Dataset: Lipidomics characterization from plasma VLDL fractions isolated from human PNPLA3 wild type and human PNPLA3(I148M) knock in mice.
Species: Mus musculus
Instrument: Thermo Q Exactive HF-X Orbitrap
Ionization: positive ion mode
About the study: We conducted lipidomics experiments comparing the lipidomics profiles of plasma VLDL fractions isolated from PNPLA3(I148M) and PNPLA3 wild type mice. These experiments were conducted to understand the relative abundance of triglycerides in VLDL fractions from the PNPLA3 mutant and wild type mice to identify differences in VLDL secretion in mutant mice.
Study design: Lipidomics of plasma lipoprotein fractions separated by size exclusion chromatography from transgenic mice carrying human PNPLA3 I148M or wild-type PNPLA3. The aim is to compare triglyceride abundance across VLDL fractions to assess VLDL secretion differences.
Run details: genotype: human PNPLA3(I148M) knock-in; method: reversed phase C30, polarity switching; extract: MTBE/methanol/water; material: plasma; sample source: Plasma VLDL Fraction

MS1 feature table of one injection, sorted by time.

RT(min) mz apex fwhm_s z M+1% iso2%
20.89 308.2431 2.2e5 17 - - -
20.89 265.1266 1.8e5 16 - - -
20.89 751.6322 1.4e5 7 - - -
20.91 227.2117 2.5e5 92 - - -
20.91 392.2878 1.7e5 23 - - -
20.91 224.1501 1.3e5 8 - - -
20.92 910.7867 4.1e5 7 1 70 -
20.92 785.6885 2.9e5 50 - - -
20.92 996.8405 2.2e5 5 - - -
20.92 713.6558 2.2e5 32 - - -
20.92 272.9696 2.0e5 11 - - -
20.92 230.1752 1.6e5 7 - - -
20.92 814.7146 1.6e5 11 - - -
20.92 325.1982 1.6e5 10 - - -
20.94 815.7841 4.3e5 4 1 50 -
20.94 943.7185 3.9e5 7 1 58 -
20.94 229.1992 3.7e5 398 - - -
20.94 241.0957 3.1e5 206 - - -
20.94 230.6913 2.4e5 4 - - -
20.94 390.2980 2.0e5 115 - - -
20.94 339.1776 1.9e5 13 - - -
20.94 679.6353 1.9e5 19 - - -
20.94 311.1446 1.7e5 12 - - -
20.95 808.7399 3.1e5 15 1 70 -
20.95 279.0933 2.6e5 110 - - -
20.95 240.1704 2.1e5 17 - - -
20.95 311.2557 1.6e5 11 - - -
20.95 668.6181 1.5e5 8 - - -
20.97 210.0984 1.8e5 4 - - -
20.97 313.9962 1.7e5 17 - - -
20.97 232.1544 1.7e5 12 - - -
20.97 294.9389 1.6e5 10 - - -
20.98 891.7419 2.7e5 10 1 75 -
20.98 979.7721 2.0e5 3 - - -
21.00 226.0991 2.4e5 19 - - -
21.00 294.1551 1.8e5 8 - - -
21.00 369.2978 1.7e5 15 - - -
21.00 409.1983 1.7e5 13 - - -
21.00 341.1116 1.4e5 6 - - -
21.01 696.6287 3.0e5 5 - - -
21.01 931.8088 2.8e5 4 - - -
21.01 221.1758 2.0e5 19 - - -
21.01 563.5337 1.9e5 10 - - -
21.01 990.8666 1.8e5 16 - - -
21.01 761.6725 1.8e5 10 - - -
21.01 221.1011 1.8e5 9 - - -
21.01 702.5368 1.7e5 4 - - -
21.03 374.3027 3.8e5 155 - - -
21.03 839.7117 2.9e5 11 1 59 -
21.03 287.1465 2.3e5 263 - - -
21.03 437.1936 2.0e5 12 - - -
21.03 425.2869 1.7e5 10 - - -
21.03 301.1261 1.5e5 9 - - -
21.04 744.6743 1.7e5 6 - - -
21.04 257.1359 1.7e5 7 - - -
21.04 740.7019 1.5e5 5 - - -
21.04 414.2699 1.5e5 7 - - -
21.06 262.0503 1.5e5 5 - - -
21.07 964.9109 2.0e5 9 - - -
21.08 277.1405 2.9e5 118 - - -
21.08 210.0850 2.0e5 10 - - -
21.08 340.3321 1.9e5 11 - - -
21.08 243.1817 1.7e5 8 - - -
21.08 751.6335 1.7e5 5 - - -
21.10 955.7683 3.1e5 14 1 50 -
21.10 689.6926 2.6e5 29 - - -
21.10 770.6897 2.5e5 15 - - -
21.10 237.1336 2.4e5 262 - - -
21.10 385.2927 2.0e5 15 - - -
21.10 204.1595 1.8e5 11 - - -
21.11 227.1002 3.2e5 96 - - -
21.11 746.6607 3.0e5 61 - - -
21.11 645.6659 2.7e5 10 - - -
21.11 218.1080 1.5e5 8 - - -
21.13 968.8841 2.9e5 35 - - -
21.13 213.0867 2.1e5 4 - - -
21.14 230.1239 4.3e5 32 - - -
21.14 285.1671 3.4e5 19 - - -
21.14 269.1604 3.4e5 34 - - -
21.14 512.3012 2.8e5 36 - - -
21.14 280.1759 2.6e5 18 - - -
21.14 282.1175 2.5e5 18 - - -
21.14 329.1933 2.1e5 19 - - -
21.16 319.1725 4.1e5 297 - - -
21.16 331.1124 4.1e5 164 - - -
21.16 849.7270 3.7e5 7 - - -
21.16 569.5415 3.5e5 3 - - -
21.17 719.6502 2.3e5 44 - - -
21.17 249.1554 2.3e5 22 - - -
21.19 409.2547 3.7e5 62 - - -
21.19 248.0453 3.4e5 60 - - -
21.19 239.0801 3.3e5 24 - - -
21.19 748.5247 3.2e5 144 - - -
21.19 932.8700 3.0e5 5 - - -
21.19 388.2539 3.0e5 35 - - -
21.19 261.1962 2.1e5 8 - - -
21.20 752.5215 3.7e5 24 - - -
21.20 213.0981 3.6e5 20 - - -
21.20 202.1381 2.9e5 23 - - -
21.20 266.1964 2.4e5 17 - - -
21.21 617.6345 3.2e5 53 - - -
21.21 725.6877 2.7e5 69 - - -
21.21 421.3513 2.7e5 11 - - -
21.21 381.3401 2.5e5 7 - - -
21.23 393.3325 4.3e5 10 - - -
21.23 319.2841 3.9e5 9 - - -
21.23 686.6574 3.0e5 12 - - -
21.23 345.1883 2.3e5 100 - - -
21.24 344.2279 3.8e5 258 - - -
21.24 912.8004 3.8e5 14 - - -
21.24 665.5986 3.3e5 12 - - -
21.24 227.1864 3.1e5 19 - - -
21.24 301.4881 2.8e5 6 - - -
21.26 351.3298 3.8e5 24 - - -
21.26 637.6239 3.4e5 11 - - -
21.26 425.3662 2.7e5 26 - - -
21.26 265.2387 2.4e5 25 - - -
21.26 475.3939 2.4e5 15 - - -
21.27 647.6272 2.6e5 15 - - -
21.27 329.1571 2.0e5 8 - - -
21.29 246.1203 2.8e5 13 - - -
21.29 719.6488 2.5e5 5 - - -
21.29 340.3322 2.3e5 20 - - -
21.30 212.1941 3.8e5 14 - - -
21.30 261.0658 3.2e5 8 - - -
21.32 791.6904 2.6e5 13 - - -
21.32 272.1857 1.6e5 19 - - -
21.33 913.8056 2.9e5 4 - - -
21.33 658.5109 2.5e5 21 - - -
21.33 673.6972 2.2e5 19 - - -
21.33 212.1757 2.1e5 14 - - -
21.33 235.1301 1.9e5 19 - - -
21.33 271.1764 1.5e5 8 - - -
21.33 267.1435 1.5e5 10 - - -
21.35 365.1359 3.0e5 88 - - -
21.35 329.1934 1.9e5 18 - - -
21.35 213.1709 1.4e5 10 - - -
21.36 787.6786 1.8e5 4 - - -
21.38 367.3360 3.9e5 4 - - -
21.38 728.6193 2.6e5 5 - - -
21.38 385.2927 1.8e5 14 - - -
21.38 205.0749 1.8e5 70 - - -
21.39 886.7873 3.1e5 4 1 81 -
21.39 637.6245 2.1e5 18 - - -
21.41 415.3032 3.1e5 64 - - -
21.41 267.1568 1.9e5 15 - - -
21.41 252.1811 1.6e5 9 - - -
21.41 209.1648 1.5e5 9 - - -
21.42 1021.8558 2.2e5 4 - - -
21.42 284.2947 1.6e5 11 - - -
21.42 214.1801 1.6e5 11 - - -
21.42 341.2297 1.2e5 9 - - -
21.42 496.3851 1.2e5 7 - - -
21.43 955.7742 3.3e5 7 1 66 -
21.43 584.4742 1.8e5 12 - - -
21.43 207.1493 1.4e5 11 - - -
21.45 680.5789 3.3e5 87 - - -
21.45 799.6502 2.8e5 4 - - -
21.45 841.7271 2.4e5 5 - - -
21.45 669.6283 1.4e5 11 - - -
21.46 268.1399 1.8e5 10 - - -
21.46 938.8179 1.7e5 4 - - -
21.46 210.0850 1.6e5 12 - - -
21.46 309.2034 1.5e5 9 - - -
21.46 341.1934 1.4e5 6 - - -
21.48 815.7135 2.4e5 6 - - -
21.48 265.1267 1.7e5 17 - - -
21.48 291.2539 1.6e5 12 - - -
21.48 263.1866 1.2e5 4 - - -
21.49 893.7584 4.3e5 7 1 82 -
21.49 929.7581 2.8e5 4 - - -
21.49 959.8393 2.7e5 6 - - -
21.49 814.7154 2.2e5 14 - - -
21.49 231.1199 2.2e5 20 - - -
21.49 787.6865 2.0e5 10 - - -
21.49 227.0703 2.0e5 15 - - -
21.49 277.2020 1.5e5 5 - - -
21.51 617.6346 3.2e5 44 - - -
21.51 743.6779 1.7e5 13 - - -
21.51 259.1519 1.6e5 11 - - -
21.51 255.2178 1.6e5 8 - - -
21.51 311.2557 1.5e5 17 - - -
21.52 341.2661 3.6e5 86 - - -
21.52 685.4361 3.6e5 18 1 51 -
21.52 437.1933 2.5e5 19 - - -
21.52 561.5725 2.1e5 11 - - -
21.52 295.2127 1.8e5 19 - - -
21.52 356.2855 1.7e5 11 - - -
21.52 218.1081 1.7e5 27 - - -
21.52 689.6442 1.7e5 8 - - -
21.52 719.6505 1.6e5 9 - - -
21.52 337.2345 1.6e5 6 - - -
21.52 301.1261 1.5e5 6 - - -
21.52 222.1347 1.4e5 13 - - -
21.54 344.1762 3.3e5 86 - - -
21.54 270.1424 2.3e5 84 - - -
21.54 452.3583 2.0e5 14 - - -
21.54 751.6334 1.9e5 16 - - -
21.54 740.5788 1.8e5 11 - - -
21.54 210.0985 1.6e5 9 - - -
21.55 976.8318 2.6e5 3 1 82 -
21.55 990.8665 2.4e5 79 - - -
21.55 369.2976 2.3e5 16 - - -
21.55 744.6742 2.1e5 15 - - -
21.55 221.1012 2.1e5 48 - - -
21.55 409.3721 1.3e5 6 - - -
21.57 675.6589 2.2e5 19 - - -
21.58 282.1175 2.4e5 18 - - -
21.58 600.4687 2.2e5 17 - - -
21.58 311.1828 2.1e5 17 - - -
21.58 221.1758 1.8e5 19 - - -
21.58 217.1199 1.6e5 20 - - -
21.60 225.6993 3.9e5 11 - - -
21.60 230.1240 3.5e5 25 - - -
21.60 858.7930 3.1e5 5 - - -
21.60 225.7061 2.6e5 10 - - -
21.60 202.1381 2.4e5 22 - - -
21.60 295.2492 2.3e5 49 - - -
21.60 1042.0274 2.2e5 15 - - -
21.60 341.1117 2.1e5 83 - - -
21.60 591.5651 2.1e5 9 - - -
21.60 224.1501 1.9e5 15 - - -
21.60 327.1777 1.9e5 23 - - -
21.60 453.3982 1.9e5 16 - - -
21.60 262.0503 1.8e5 17 - - -
21.60 240.1453 1.7e5 33 - - -
21.60 216.1594 1.6e5 14 - - -
21.61 333.1881 4.4e5 269 - - -
21.61 364.3421 3.6e5 319 - - -
21.61 923.7467 3.0e5 10 - - -
21.61 225.9504 2.8e5 11 - - -
21.61 294.1551 2.7e5 55 - - -
21.61 381.3405 2.0e5 17 - - -
21.61 225.9566 1.6e5 7 - - -
21.61 321.2645 1.6e5 14 - - -
21.61 496.3852 1.5e5 9 - - -
21.63 359.1674 4.1e5 286 - - -
21.63 345.1884 2.6e5 33 - - -
21.63 343.2242 2.6e5 75 - - -
21.63 686.6566 2.5e5 12 - - -
21.63 245.1360 2.5e5 19 - - -
21.63 255.1450 2.0e5 42 - - -
21.63 518.2604 2.0e5 11 - - -
21.63 341.1937 2.0e5 5 - - -
21.63 263.1865 1.7e5 7 - - -
21.63 278.1601 1.7e5 39 - - -
21.63 225.2074 1.6e5 11 - - -
21.63 771.6710 1.6e5 4 - - -
21.64 918.8440 3.9e5 5 - - -
21.64 917.8316 3.1e5 6 - - -
21.64 443.3345 3.0e5 84 - - -
21.64 212.1587 1.8e5 22 - - -
21.66 224.9409 4.1e5 10 - - -
21.66 241.1294 2.6e5 50 - - -
21.66 331.2092 2.6e5 62 - - -
21.66 765.7195 2.3e5 12 - - -
21.66 204.1595 2.3e5 187 - - -
21.66 254.1611 2.2e5 11 - - -
21.66 542.4268 2.1e5 118 - - -
21.66 475.3939 1.5e5 18 - - -
21.67 746.6599 3.1e5 150 - - -
21.67 212.6920 2.8e5 4 - - -
21.67 871.7179 2.7e5 3 - - -
21.67 859.7619 2.5e5 16 - - -
21.67 212.6979 2.5e5 4 - - -
21.67 267.1567 2.2e5 46 - - -
21.67 341.1570 2.1e5 29 - - -
21.67 243.0194 1.8e5 27 - - -
21.67 669.6290 1.6e5 25 - - -
21.68 725.6882 2.6e5 65 - - -
21.68 551.5041 2.5e5 6 - - -
21.68 268.1399 2.2e5 55 - - -
21.68 365.1923 1.8e5 66 - - -
21.68 211.0966 1.8e5 8 - - -
21.68 243.1704 1.8e5 18 - - -
21.68 340.3323 1.7e5 19 - - -
21.68 240.1083 1.5e5 4 - - -
21.68 689.6439 1.3e5 12 - - -
21.70 714.6195 3.4e5 4 - - -
21.70 248.1242 2.5e5 78 - - -
21.71 279.1440 2.0e5 63 - - -
21.71 227.0703 2.0e5 4 - - -
21.73 895.8087 4.1e5 5 1 63 -
21.73 717.7242 2.8e5 73 - - -
21.73 210.1602 2.0e5 41 - - -
21.73 283.1872 1.9e5 27 - - -
21.73 213.0867 1.9e5 39 - - -
21.73 496.3848 1.9e5 5 - - -
21.73 638.6275 1.8e5 19 - - -
21.73 311.2558 1.8e5 3 - - -
21.74 989.8626 2.8e5 67 - - -
21.74 384.3473 2.0e5 49 - - -
21.74 240.1531 1.7e5 12 - - -
21.74 255.2179 1.7e5 8 - - -
21.74 281.1597 1.7e5 37 - - -
21.74 251.1252 1.6e5 7 - - -
21.76 332.1489 1.9e5 38 - - -
21.76 993.0676 1.6e5 15 - - -
21.76 277.2021 1.5e5 15 - - -
21.77 483.2721 2.5e5 59 - - -
21.77 420.3319 1.8e5 15 - - -
21.79 765.7198 1.7e5 7 - - -
21.79 444.3240 1.6e5 13 - - -
21.80 744.6748 2.0e5 59 - - -
21.80 311.1447 1.6e5 20 - - -
21.80 419.3150 1.6e5 14 - - -
21.80 600.4692 1.5e5 19 - - -
21.82 222.1347 1.5e5 7 - - -
21.83 770.6900 2.9e5 84 - - -
21.83 241.1295 2.6e5 59 - - -
21.83 249.1554 2.0e5 17 - - -
21.83 311.2558 1.9e5 53 - - -
21.83 965.0365 1.8e5 4 - - -
21.83 561.5721 1.8e5 27 - - -
21.83 591.5654 1.7e5 12 - - -
21.83 204.1240 1.5e5 16 - - -
21.83 275.1466 1.5e5 9 - - -
21.83 830.8017 1.2e5 5 - - -
21.85 283.2244 3.2e5 85 - - -
21.85 329.1935 2.1e5 59 - - -
21.85 518.2601 1.7e5 6 - - -
21.85 323.1826 1.6e5 13 - - -
21.85 258.1560 1.3e5 12 - - -
21.86 978.8495 4.3e5 7 1 61 -
21.86 895.7737 2.7e5 5 - - -
21.86 914.8187 2.4e5 4 - - -
21.86 658.5106 2.2e5 102 - - -
21.86 226.1299 1.8e5 9 - - -
21.88 761.6706 3.1e5 84 - - -
21.88 942.8489 2.2e5 8 - - -
21.88 969.8897 1.7e5 8 - - -
21.88 214.1802 1.6e5 18 - - -
21.88 378.3213 1.5e5 11 - - -
21.88 584.4737 1.3e5 8 - - -
21.90 869.7581 2.0e5 5 - - -
21.90 221.1758 1.8e5 30 - - -
21.90 327.1779 1.5e5 11 - - -
21.90 252.1812 1.5e5 5 - - -
21.90 392.2881 1.3e5 13 - - -
21.92 266.1728 3.3e5 83 - - -
21.94 301.1621 2.1e5 41 - - -
21.94 981.8647 1.7e5 11 - - -
21.94 271.1764 1.3e5 24 - - -
21.95 690.6186 4.2e5 5 1 51 -
21.95 257.1360 1.6e5 8 - - -
21.97 215.1755 2.1e5 58 - - -
21.97 469.3932 2.0e5 18 - - -
21.97 1099.0930 1.9e5 11 - - -
21.97 255.2178 1.7e5 11 - - -
21.97 589.6033 1.6e5 5 - - -
21.97 278.2690 1.6e5 19 - - -
21.97 360.3237 1.5e5 12 - - -
21.97 1126.1222 1.5e5 11 - - -
21.97 830.8016 1.5e5 7 - - -
21.97 252.1449 1.4e5 5 - - -
21.97 773.7870 1.3e5 18 - - -
21.97 235.1177 1.3e5 8 - - -
21.97 273.1311 1.3e5 7 - - -
21.97 475.3936 1.2e5 6 - - -
21.98 202.1380 1.6e5 16 - - -
21.98 325.1983 1.6e5 13 - - -
21.98 859.7617 1.5e5 5 - - -
21.98 213.1710 1.4e5 18 - - -
21.98 301.1263 1.3e5 7 - - -
21.98 263.1865 1.2e5 10 - - -
21.99 453.3980 1.9e5 6 - - -
22.01 235.1302 1.4e5 21 - - -
22.02 357.1519 1.6e5 34 - - -
22.02 304.1211 1.5e5 39 - - -
22.04 432.2806 1.6e5 24 - - -
22.04 703.6901 1.3e5 5 - - -
22.05 886.8236 3.0e5 5 - - -
22.05 942.8512 2.2e5 4 - - -
22.05 961.8202 2.1e5 5 - - -
22.05 320.2559 1.6e5 36 - - -
22.05 453.3253 1.6e5 15 - - -
22.07 1027.9059 2.4e5 4 - - -
22.07 309.1304 2.2e5 62 - - -
22.07 209.1649 1.6e5 21 - - -
22.08 936.8435 3.7e5 4 1 70 -
22.08 224.1499 1.8e5 10 - - -
22.08 381.3404 1.7e5 18 - - -
22.08 230.1752 1.6e5 18 - - -
22.08 217.1198 1.3e5 7 - - -
22.10 245.1608 2.3e5 9 - - -
22.10 457.2772 1.9e5 27 - - -
22.10 469.3933 1.8e5 42 - - -
22.10 356.2853 1.7e5 43 - - -
22.10 323.1826 1.6e5 7 - - -
22.10 212.1757 1.5e5 15 - - -
22.10 212.1586 1.5e5 10 - - -
22.11 308.2432 2.1e5 63 - - -
22.11 372.2802 1.9e5 6 - - -
22.11 214.1802 1.6e5 11 - - -
22.11 264.1810 1.5e5 15 - - -
22.11 251.1251 1.3e5 7 - - -
22.13 935.8035 4.2e5 7 - - -
22.13 1001.8876 2.9e5 14 1 61 -
22.13 787.6877 1.9e5 13 - - -
22.13 288.1302 1.8e5 24 - - -
